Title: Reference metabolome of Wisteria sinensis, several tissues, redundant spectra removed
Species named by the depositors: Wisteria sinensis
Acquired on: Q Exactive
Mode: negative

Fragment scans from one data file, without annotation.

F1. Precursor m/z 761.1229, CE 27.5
# mz,height
96.9588,1000

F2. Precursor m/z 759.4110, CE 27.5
# mz,height
71.0125,122
199.1333,192
209.1177,348
225.1118,127
227.1283,1000
229.9559,104
229.9770,111
253.0928,193
253.2158,112
277.2167,845
463.2129,133
678.2352,107
723.4304,209
759.4100,375

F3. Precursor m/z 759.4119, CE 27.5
# mz,height
59.0124,341
61.9869,224
78.9574,160
209.1181,1000
227.1283,354
253.2187,162
255.2322,473
277.2176,839
278.2194,188
368.1989,204
526.0092,188
540.2618,190
629.5384,175
734.9385,185

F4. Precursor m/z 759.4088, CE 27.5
# mz,height
78.9577,57
209.1175,676
227.1282,193
235.0809,63
253.0924,113
277.2170,1000
278.2207,82
759.4141,158

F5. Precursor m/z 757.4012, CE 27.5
# mz,height
59.0125,146
71.0125,35
171.1017,1000
172.1050,38
209.1178,71
245.1905,59
253.0928,100
289.1809,320
307.1913,286

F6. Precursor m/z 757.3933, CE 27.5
# mz,height
59.0125,290
71.0123,235
78.9577,498
152.9948,198
207.1023,276
209.1176,361
211.1341,206
225.1122,1000
255.2315,231
277.2159,927
278.2201,362
461.2006,514
721.4147,264
757.3930,741

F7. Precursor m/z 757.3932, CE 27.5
# mz,height
59.0125,216
61.9870,157
70.0861,192
70.0902,436
71.0124,232
75.0074,982
78.9577,539
152.9949,195
207.1016,268
225.1126,615
255.2328,169
277.2169,1000
293.2133,179
757.3933,707

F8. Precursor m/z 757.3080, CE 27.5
# mz,height
59.0124,55
96.9589,44
133.0285,41
137.0234,48
149.0235,31
151.0027,38
284.0326,207
285.0403,1000
286.0438,61
757.3068,302

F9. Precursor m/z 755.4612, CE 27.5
# mz,height
59.0125,122
71.0126,41
87.0074,47
101.0233,48
181.1228,124
199.1334,1000
200.1366,59
209.1178,39
253.0927,197
255.2328,45
259.1548,50
277.2171,757
278.2213,82
459.3499,101

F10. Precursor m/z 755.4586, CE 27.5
# mz,height
59.0125,97
71.0125,37
87.0075,118
199.1332,1000
200.1366,49
235.0814,31
253.0924,124
277.2169,810
278.2208,57
435.2226,32
459.3475,41

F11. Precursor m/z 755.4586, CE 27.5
# mz,height
59.0125,41
71.0126,41
83.0489,37
163.1120,36
209.1178,1000
210.1203,58
227.1284,95
253.0925,82
277.2173,560
278.2203,53

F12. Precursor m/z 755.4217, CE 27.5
# mz,height
59.0125,39
83.0489,43
163.1117,37
197.1175,168
209.1175,1000
210.1210,43
211.1331,40
227.1282,125
235.0817,36
253.0925,126
291.1964,143
309.2068,351

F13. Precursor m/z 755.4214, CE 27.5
# mz,height
59.0125,48
71.0125,34
83.0489,49
163.1119,42
165.1276,36
197.1176,155
209.1176,1000
210.1209,54
211.1333,48
227.1282,134
235.0818,34
253.0925,128
291.1964,190
309.2068,390

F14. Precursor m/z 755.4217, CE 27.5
# mz,height
59.0125,61
71.0125,46
83.0489,39
101.0232,39
111.0803,48
197.1177,240
199.1331,39
209.1176,1000
210.1213,45
211.1333,97
227.1284,161
253.0925,160
291.1964,149
309.2069,464

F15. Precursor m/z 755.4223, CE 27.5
# mz,height
59.0125,118
61.9870,52
71.0126,45
78.9579,106
169.1226,643
171.1018,134
209.1176,36
253.0929,73
277.2171,1000
278.2212,84
513.3069,45
709.4154,85
727.4304,93
755.4157,69

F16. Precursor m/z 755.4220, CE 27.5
# mz,height
59.0124,118
71.0123,39
78.9577,43
169.1224,1000
170.1257,44
171.1016,269
235.0820,70
253.0928,61
277.2170,698
278.2192,45
405.2137,75
709.4161,111
727.4236,82
755.4221,59

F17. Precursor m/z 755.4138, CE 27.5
# mz,height
59.0124,116
61.9870,485
71.0125,93
78.9577,188
195.1385,76
197.1169,112
199.1326,277
209.1180,670
223.1336,198
253.0922,254
277.2172,1000
278.2207,145
293.2128,84

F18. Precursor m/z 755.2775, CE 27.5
# mz,height
59.0126,61
71.0125,79
85.0283,59
108.0205,648
109.0285,274
135.0077,54
152.0106,756
153.0185,408
177.0185,302
315.0721,1000
339.0720,460
383.0620,373
401.0723,245
755.2742,123

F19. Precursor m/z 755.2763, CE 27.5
# mz,height
59.0124,55
71.0125,79
85.0282,58
108.0204,601
109.0284,265
135.0076,63
152.0105,726
153.0184,368
177.0184,325
315.0718,1000
339.0716,411
383.0615,353
401.0719,242
755.2761,117

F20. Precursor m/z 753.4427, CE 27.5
# mz,height
59.0125,160
169.1228,48
197.1177,1000
198.1218,45
253.0929,75
277.2171,526
278.2198,38
433.2083,62

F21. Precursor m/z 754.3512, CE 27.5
# mz,height
61.9870,1000

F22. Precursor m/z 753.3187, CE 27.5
# mz,height
59.0125,360
71.0125,268
75.0075,110
85.0282,309
87.0075,117
89.0232,90
99.0075,97
113.0233,375
249.0611,77
267.0721,1000
291.0722,99
315.0724,90
335.0618,252
753.3199,311

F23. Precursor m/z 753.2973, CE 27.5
# mz,height
67.0177,38
85.0282,43
87.0075,66
93.0334,284
111.0441,45
134.0363,78
173.0447,114
191.0554,1000
192.0590,34
193.0499,56
367.1032,332
368.1066,31

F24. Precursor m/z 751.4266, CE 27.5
# mz,height
59.0125,203
71.0125,113
101.0232,104
177.1275,84
195.1382,217
211.1330,87
221.1178,631
223.1334,545
239.1285,1000
253.0925,257
291.1965,481
293.2121,901
475.2177,125
751.4289,99

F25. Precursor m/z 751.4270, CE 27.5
# mz,height
59.0125,168
71.0125,84
96.9589,155
101.0231,68
113.0231,55
177.1274,212
195.1382,1000
221.1173,58
223.1331,94
239.1284,70
253.0930,77
291.1951,53
293.2121,388
751.4266,892

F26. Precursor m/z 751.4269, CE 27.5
# mz,height
59.0125,63
71.0125,49
111.0803,61
195.1383,101
197.1175,300
205.1226,95
223.1333,1000
224.1366,77
235.0816,52
253.0925,138
291.1965,130
309.2069,415
310.2103,44
459.2232,106

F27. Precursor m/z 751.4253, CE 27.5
# mz,height
59.0125,62
71.0126,49
195.1383,94
197.1177,252
205.1229,85
221.1175,66
223.1335,1000
224.1370,61
235.0820,72
253.0929,158
291.1967,119
293.2125,62
309.2071,416
459.2237,138

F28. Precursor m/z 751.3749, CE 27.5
# mz,height
59.0124,273
61.9870,1000
71.0125,194
89.0232,147
96.9587,97
101.0232,154
113.0234,96
209.1176,140
211.1333,247
235.0818,91
275.2019,77
293.2120,503
397.1346,522
415.1456,258

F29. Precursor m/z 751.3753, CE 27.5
# mz,height
59.0125,425
61.9870,171
71.0125,296
89.0231,285
101.0232,252
113.0232,125
125.0235,102
235.0820,121
235.1698,193
275.2011,206
293.2121,801
397.1349,1000
398.1384,89
415.1456,419

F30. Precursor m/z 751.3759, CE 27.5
# mz,height
59.0124,250
61.9870,1000
71.0126,177
85.0281,63
89.0232,119
96.9588,296
101.0232,106
113.0232,67
171.1015,56
209.1175,213
211.1337,123
293.2122,543
397.1347,152
415.1464,202
